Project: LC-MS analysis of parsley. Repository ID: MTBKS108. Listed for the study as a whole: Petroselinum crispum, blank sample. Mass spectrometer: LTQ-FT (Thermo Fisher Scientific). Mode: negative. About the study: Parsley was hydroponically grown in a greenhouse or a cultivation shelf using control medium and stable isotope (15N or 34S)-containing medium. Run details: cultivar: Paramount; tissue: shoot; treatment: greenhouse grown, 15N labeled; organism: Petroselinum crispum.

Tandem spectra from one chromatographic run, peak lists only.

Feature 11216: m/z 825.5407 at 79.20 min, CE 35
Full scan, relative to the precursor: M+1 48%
765.510:100%
764.907:8%
779.234:5%
780.921:2%
721.006:2%
794.829:2%
779.868:2%
804.987:2%
365.227:1%
782.169:1%
801.944:1%
503.101:1%
689.653:1%

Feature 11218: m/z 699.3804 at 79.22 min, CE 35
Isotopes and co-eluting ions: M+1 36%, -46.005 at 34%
653.214:100%
397.179:10%
415.302:1%
681.647:1%

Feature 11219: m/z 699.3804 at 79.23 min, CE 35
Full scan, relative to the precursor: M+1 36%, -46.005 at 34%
654.201:100%
653.382:57%
398.116:9%
447.663:7%
467.250:5%
664.394:4%
682.586:4%
397.258:3%
416.343:3%
270.152:3%
616.184:3%
582.969:2%
681.497:2%
639.335:1%
568.742:1%
626.375:1%
465.378:1%
519.501:1%
479.850:1%
684.692:1%

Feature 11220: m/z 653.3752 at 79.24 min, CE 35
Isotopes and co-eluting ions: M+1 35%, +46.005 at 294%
397.126:100%
415.291:33%
235.171:6%
305.183:6%
287.121:4%
253.138:2%
255.243:1%

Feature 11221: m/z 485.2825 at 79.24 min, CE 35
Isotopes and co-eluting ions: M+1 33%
469.324:100%
470.363:67%
421.338:48%
280.121:47%
429.288:35%
428.307:24%
256.235:10%
471.395:9%
281.264:6%
413.271:6%
430.242:6%
255.250:5%
455.219:5%
467.417:5%
386.312:4%
427.280:4%
372.186:3%
456.343:3%
449.232:2%
265.063:2%
152.981:2%
414.389:1%

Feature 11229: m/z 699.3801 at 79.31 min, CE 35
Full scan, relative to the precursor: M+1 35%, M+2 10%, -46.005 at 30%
653.138:100%
397.286:7%

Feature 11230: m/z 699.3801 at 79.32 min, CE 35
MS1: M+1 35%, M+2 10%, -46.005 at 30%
654.161:100%
653.093:40%
467.175:16%
681.455:14%
682.532:12%
397.908:8%
684.958:6%
664.299:5%
641.575:4%
286.939:4%
495.406:4%
449.318:4%
280.892:4%
632.263:3%
600.314:3%
691.063:3%
683.568:3%
654.768:3%
534.666:2%
378.399:2%
419.073:2%
293.354:2%

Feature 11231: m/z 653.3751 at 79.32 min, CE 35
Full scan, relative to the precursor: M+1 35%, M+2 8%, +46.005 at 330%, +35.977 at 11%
397.146:100%
415.151:38%
235.062:6%
305.222:5%
287.156:4%
255.231:1%
323.190:1%
253.125:1%

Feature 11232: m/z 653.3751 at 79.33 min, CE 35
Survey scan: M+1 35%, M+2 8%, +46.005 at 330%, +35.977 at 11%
397.161:100%
398.216:69%
415.201:31%
416.295:18%
235.113:11%
305.087:7%
287.136:5%
236.019:3%
288.285:3%
608.398:2%
323.059:1%
253.230:1%
306.220:1%

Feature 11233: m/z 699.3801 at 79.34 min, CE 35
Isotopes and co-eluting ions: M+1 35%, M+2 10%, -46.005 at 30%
655.336:100%
681.069:18%
396.978:13%
644.433:12%
432.200:12%
249.140:12%
683.577:11%
642.444:10%
553.297:9%
684.884:8%
447.442:6%
628.873:6%
371.049:6%
518.362:5%
580.704:5%
531.224:5%
615.005:4%
509.731:4%
686.274:4%
612.952:4%
449.333:4%
622.832:4%

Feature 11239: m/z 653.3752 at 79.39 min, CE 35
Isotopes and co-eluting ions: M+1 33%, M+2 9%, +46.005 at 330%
397.130:100%
398.222:49%
415.246:37%
416.279:17%
235.127:10%
305.249:7%
287.124:5%
288.134:2%
236.167:2%
253.198:1%
306.085:1%
510.217:1%

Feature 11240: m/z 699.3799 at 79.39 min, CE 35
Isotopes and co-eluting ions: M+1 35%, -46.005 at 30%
655.182:100%
654.571:28%
680.912:20%
683.618:17%
571.438:15%
467.372:14%
521.845:10%
507.555:9%
682.336:9%
656.996:7%
621.408:5%
477.404:5%
617.163:5%
415.038:5%
616.369:4%
652.765:4%
243.258:3%
555.417:3%
545.195:3%
686.859:3%
623.209:3%
277.329:3%

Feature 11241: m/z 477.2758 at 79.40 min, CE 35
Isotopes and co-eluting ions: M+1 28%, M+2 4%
279.268:100%
215.063:1%
197.050:1%

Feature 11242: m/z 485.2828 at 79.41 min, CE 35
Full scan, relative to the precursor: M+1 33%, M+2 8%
469.306:100%
470.293:75%
280.154:52%
421.422:41%
429.275:35%
428.313:28%
422.473:11%
471.369:9%
255.279:8%
427.273:7%
413.307:7%
430.328:7%
455.284:6%
281.315:6%
467.344:5%
386.267:4%
372.235:3%
414.375:2%
456.219:2%
152.925:2%
387.131:1%
449.417:1%

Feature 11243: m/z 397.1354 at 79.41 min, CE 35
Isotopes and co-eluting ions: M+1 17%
235.180:100%
361.197:40%
379.204:29%
323.070:25%
277.112:24%
304.961:21%
161.031:21%
143.037:19%
125.029:17%
287.240:13%
221.119:12%
178.967:10%
245.031:9%
253.185:9%
216.987:7%
263.102:7%
282.924:6%
343.099:5%
167.081:4%
365.701:4%
112.960:4%
131.033:3%

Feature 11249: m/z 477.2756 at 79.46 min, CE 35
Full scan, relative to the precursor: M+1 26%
279.265:100%
197.103:2%
215.141:1%

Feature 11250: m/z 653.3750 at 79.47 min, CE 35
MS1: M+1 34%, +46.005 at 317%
397.145:100%
398.220:58%
415.158:35%
416.211:22%
235.046:7%
287.093:5%
305.182:3%
306.085:3%
236.046:3%
288.118:2%
253.104:2%
618.179:1%

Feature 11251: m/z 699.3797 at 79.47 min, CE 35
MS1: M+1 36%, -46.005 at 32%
655.413:100%
654.810:44%
683.567:29%
450.131:16%
407.450:15%
486.367:13%
682.425:12%
681.049:8%
468.398:7%
399.179:7%
639.703:6%
449.301:6%
467.059:6%
256.945:6%
367.226:5%
445.304:5%
398.184:5%
439.159:5%
627.201:4%
208.235:4%
684.541:4%
580.056:4%

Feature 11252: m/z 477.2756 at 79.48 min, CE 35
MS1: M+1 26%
280.262:100%
279.341:54%
197.018:2%
215.221:1%

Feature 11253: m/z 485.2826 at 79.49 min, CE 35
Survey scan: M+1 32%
469.333:100%
470.346:69%
280.177:45%
421.370:40%
429.313:33%
428.344:25%
256.311:13%
471.419:11%
422.366:11%
427.403:7%
255.293:7%
281.260:6%
413.306:6%
430.427:5%
455.292:5%
467.230:5%
385.975:4%
257.281:2%
386.733:2%
372.339:2%
414.280:2%
456.442:1%

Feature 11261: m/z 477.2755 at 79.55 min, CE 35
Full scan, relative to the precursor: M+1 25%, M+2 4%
279.222:100%
197.065:1%
215.190:1%

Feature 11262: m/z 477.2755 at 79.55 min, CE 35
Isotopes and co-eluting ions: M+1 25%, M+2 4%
279.320:100%
280.281:57%
197.033:3%
215.114:2%

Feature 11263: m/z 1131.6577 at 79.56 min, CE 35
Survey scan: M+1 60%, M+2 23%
601.413:100%
1067.938:93%
819.602:73%
477.123:52%
815.441:45%
435.509:22%
728.950:15%

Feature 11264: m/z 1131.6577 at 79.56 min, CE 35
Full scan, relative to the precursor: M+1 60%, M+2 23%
1086.480:100%
477.671:80%
1088.337:72%
1053.767:45%
691.598:37%

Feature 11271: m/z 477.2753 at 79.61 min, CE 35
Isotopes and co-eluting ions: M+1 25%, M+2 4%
280.243:100%
279.308:45%
197.053:2%
215.091:1%

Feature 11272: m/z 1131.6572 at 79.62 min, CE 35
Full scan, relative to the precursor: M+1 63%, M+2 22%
1113.127:100%
855.188:91%
879.418:58%
977.357:28%

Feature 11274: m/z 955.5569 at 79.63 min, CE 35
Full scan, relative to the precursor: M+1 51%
700.547:100%
911.437:76%
871.070:60%
783.812:55%
850.910:49%
939.160:49%
886.835:49%
868.494:34%
890.869:30%
893.004:30%
916.960:28%
797.014:24%

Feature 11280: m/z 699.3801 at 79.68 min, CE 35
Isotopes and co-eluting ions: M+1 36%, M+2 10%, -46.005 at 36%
654.278:100%
653.116:60%
397.300:10%
682.313:6%
681.217:5%
423.337:5%
685.439:4%
415.256:4%
499.145:4%
680.055:3%
402.044:3%
339.394:3%
398.106:3%
641.574:3%
683.264:3%
673.530:2%
662.703:2%
279.301:2%
683.884:2%
219.865:2%
575.751:1%
553.401:1%

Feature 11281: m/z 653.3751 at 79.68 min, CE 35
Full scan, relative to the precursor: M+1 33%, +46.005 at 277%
397.117:100%
415.194:38%
235.115:6%
305.201:5%
287.128:4%
253.117:1%

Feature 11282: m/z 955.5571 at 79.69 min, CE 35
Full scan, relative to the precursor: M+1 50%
821.435:100%
679.325:94%
871.983:70%
830.805:66%
863.331:62%
835.319:42%
647.398:42%
477.174:40%
896.907:34%
938.708:28%
895.785:26%
646.678:23%

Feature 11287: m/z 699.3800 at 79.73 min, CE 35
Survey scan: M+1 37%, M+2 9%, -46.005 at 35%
653.292:100%
652.683:21%
397.201:6%
415.220:1%

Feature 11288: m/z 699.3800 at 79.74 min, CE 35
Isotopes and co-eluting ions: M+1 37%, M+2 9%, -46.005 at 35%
654.037:100%
654.659:29%
398.223:13%
397.415:8%
681.153:7%
664.386:4%
641.993:3%
355.182:3%
632.279:2%
481.053:2%
641.287:2%
431.395:2%
270.323:2%
532.442:1%
633.633:1%
657.367:1%
285.073:1%
256.075:1%
629.659:1%

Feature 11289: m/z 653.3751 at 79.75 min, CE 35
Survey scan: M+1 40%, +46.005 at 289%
397.210:100%
415.241:34%
235.169:8%
305.038:6%
287.053:5%
635.298:2%
253.023:1%
607.294:1%

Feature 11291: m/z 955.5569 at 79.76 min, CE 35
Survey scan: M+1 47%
939.199:100%
624.976:75%
831.328:41%
911.122:29%
807.613:28%
895.199:27%
937.084:26%
626.980:23%
363.123:23%
861.626:19%
699.324:18%
897.246:17%
631.935:14%
663.510:14%
695.179:14%
459.051:14%
809.616:12%

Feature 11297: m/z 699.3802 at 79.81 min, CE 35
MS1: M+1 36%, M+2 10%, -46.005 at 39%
653.169:100%
397.199:8%
563.421:3%
680.667:2%
473.491:2%
435.252:2%
610.220:2%
449.441:1%
615.255:1%
447.485:1%
681.389:1%

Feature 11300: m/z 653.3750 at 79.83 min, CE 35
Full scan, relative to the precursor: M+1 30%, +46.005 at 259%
397.106:100%
415.270:23%
305.137:8%
287.199:6%
635.202:4%
609.127:3%
607.269:2%
509.227:2%
384.940:2%
235.255:2%
617.550:2%
407.230:2%
593.248:2%
304.049:2%
589.290:1%
541.115:1%
311.371:1%
564.111:1%
330.864:1%

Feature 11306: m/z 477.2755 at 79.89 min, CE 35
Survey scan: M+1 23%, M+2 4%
279.211:100%
197.057:2%
215.098:1%

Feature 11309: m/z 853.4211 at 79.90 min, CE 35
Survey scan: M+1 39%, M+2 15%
835.434:100%
775.380:83%
735.309:66%
793.356:32%
731.322:25%
717.541:24%
806.973:23%
834.660:22%
541.311:19%
808.926:19%
719.490:18%
791.261:17%
773.388:16%
817.447:12%
249.280:12%
745.588:11%
605.370:11%
670.856:10%
753.472:10%
747.397:10%
257.025:9%
621.236:8%

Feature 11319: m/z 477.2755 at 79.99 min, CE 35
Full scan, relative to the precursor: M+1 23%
279.244:100%
461.509:1%
196.923:1%
215.098:1%

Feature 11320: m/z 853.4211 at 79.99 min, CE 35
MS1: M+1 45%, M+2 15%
835.402:100%
793.282:59%
679.317:43%
735.351:41%
775.505:34%
791.310:27%
749.541:21%
809.446:20%
717.493:19%
753.638:19%
773.433:15%
808.659:15%
719.283:14%
731.408:12%
747.375:11%
817.302:10%
762.943:10%
745.119:10%
737.699:10%
805.531:10%
429.199:9%
823.197:7%

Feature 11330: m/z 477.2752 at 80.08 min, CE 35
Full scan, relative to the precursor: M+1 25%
279.320:100%
197.082:2%
461.319:2%
215.176:2%

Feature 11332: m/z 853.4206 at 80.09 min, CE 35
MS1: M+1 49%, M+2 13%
836.340:100%
736.555:51%
810.475:38%
808.316:34%
794.370:29%
758.325:28%
680.349:27%
732.516:26%
748.487:22%
824.718:21%
718.556:20%
774.307:16%
700.608:15%
485.474:13%
717.819:12%
806.352:12%
762.270:11%
697.484:9%
808.977:9%
776.588:9%
512.011:8%
818.644:8%

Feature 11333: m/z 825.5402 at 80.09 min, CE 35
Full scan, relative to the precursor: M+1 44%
765.446:100%
779.669:3%
495.145:1%
760.952:1%
804.982:1%

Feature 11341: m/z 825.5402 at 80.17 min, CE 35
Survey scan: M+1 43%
765.475:100%
807.132:2%
803.062:1%

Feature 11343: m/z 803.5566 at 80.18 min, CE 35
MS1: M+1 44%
743.475:100%
472.225:3%
782.861:2%
596.742:2%
784.942:1%
681.073:1%
351.240:1%

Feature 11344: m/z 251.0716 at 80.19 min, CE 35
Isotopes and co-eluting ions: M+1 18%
223.083:100%
209.179:85%
207.210:84%
233.130:52%
208.111:44%
222.155:42%
214.843:36%
179.116:33%
193.766:28%
189.132:21%
161.088:19%
81.038:15%
165.162:13%
163.042:9%

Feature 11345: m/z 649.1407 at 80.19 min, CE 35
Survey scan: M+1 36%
605.219:100%
588.557:5%
587.508:3%
477.680:3%
611.972:3%
549.527:2%
589.197:2%
613.082:2%
607.242:2%
619.775:2%
630.382:2%
603.194:2%
389.095:2%
483.396:2%
569.481:1%
487.226:1%
298.930:1%
603.921:1%
631.004:1%
367.334:1%
519.526:1%

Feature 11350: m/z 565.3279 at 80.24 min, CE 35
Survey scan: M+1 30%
505.206:100%
279.355:2%

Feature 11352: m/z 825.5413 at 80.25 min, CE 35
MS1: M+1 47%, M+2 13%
765.362:100%
279.349:3%
781.187:1%
807.485:1%
805.305:1%
575.447:1%

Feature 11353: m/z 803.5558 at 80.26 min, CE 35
743.505:100%
785.124:2%
757.234:2%

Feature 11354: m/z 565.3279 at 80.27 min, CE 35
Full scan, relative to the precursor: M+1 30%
505.322:100%
506.272:70%
279.283:1%

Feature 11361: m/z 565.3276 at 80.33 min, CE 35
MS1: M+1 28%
505.250:100%
279.363:2%

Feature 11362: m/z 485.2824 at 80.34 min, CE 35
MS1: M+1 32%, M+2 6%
469.298:100%
470.337:61%
280.180:43%
421.364:39%
429.304:34%
428.254:24%
422.412:9%
413.314:7%
471.463:7%
256.313:5%
427.255:5%
455.426:5%
430.347:4%
281.281:4%
386.252:3%
372.393:3%
467.378:3%
414.251:1%
456.271:1%
153.078:1%

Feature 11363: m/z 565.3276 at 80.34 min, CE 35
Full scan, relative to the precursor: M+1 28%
505.314:100%
506.349:18%
279.252:1%

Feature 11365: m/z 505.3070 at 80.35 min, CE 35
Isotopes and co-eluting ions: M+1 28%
279.220:100%
243.203:2%

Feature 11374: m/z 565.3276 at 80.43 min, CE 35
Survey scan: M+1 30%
505.272:100%
279.341:3%

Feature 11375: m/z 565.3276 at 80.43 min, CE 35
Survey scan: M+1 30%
505.282:100%
506.315:5%
279.219:2%

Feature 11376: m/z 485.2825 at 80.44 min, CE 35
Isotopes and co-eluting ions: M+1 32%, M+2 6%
469.377:100%
470.380:57%
280.134:49%
421.387:42%
429.317:36%
428.334:23%
422.392:10%
471.369:9%
413.224:8%
430.336:7%
455.321:7%
427.326:6%
281.204:5%
256.314:4%
467.102:3%
372.240:3%
386.306:3%
414.333:2%
468.281:2%
456.408:1%

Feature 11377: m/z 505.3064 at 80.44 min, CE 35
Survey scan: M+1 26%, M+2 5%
279.295:100%
243.143:2%

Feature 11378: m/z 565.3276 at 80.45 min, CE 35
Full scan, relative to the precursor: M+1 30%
507.291:100%
506.327:53%
505.294:12%
281.311:1%
280.305:1%
549.385:1%

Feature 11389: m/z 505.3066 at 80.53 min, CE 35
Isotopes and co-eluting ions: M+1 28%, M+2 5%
279.261:100%
243.154:2%

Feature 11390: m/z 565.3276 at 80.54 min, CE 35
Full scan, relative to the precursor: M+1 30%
507.288:100%
506.273:45%
505.481:19%

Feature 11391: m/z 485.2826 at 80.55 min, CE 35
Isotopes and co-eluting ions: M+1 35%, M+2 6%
470.342:100%
469.288:68%
280.166:46%
429.286:41%
422.407:38%
471.302:36%
421.351:25%
430.325:25%
428.293:20%
281.234:18%
456.449:6%
455.406:4%
414.308:4%
427.456:3%
386.334:3%
413.319:3%
265.029:3%
372.313:2%
431.369:2%
472.396:2%
450.226:2%
467.375:1%
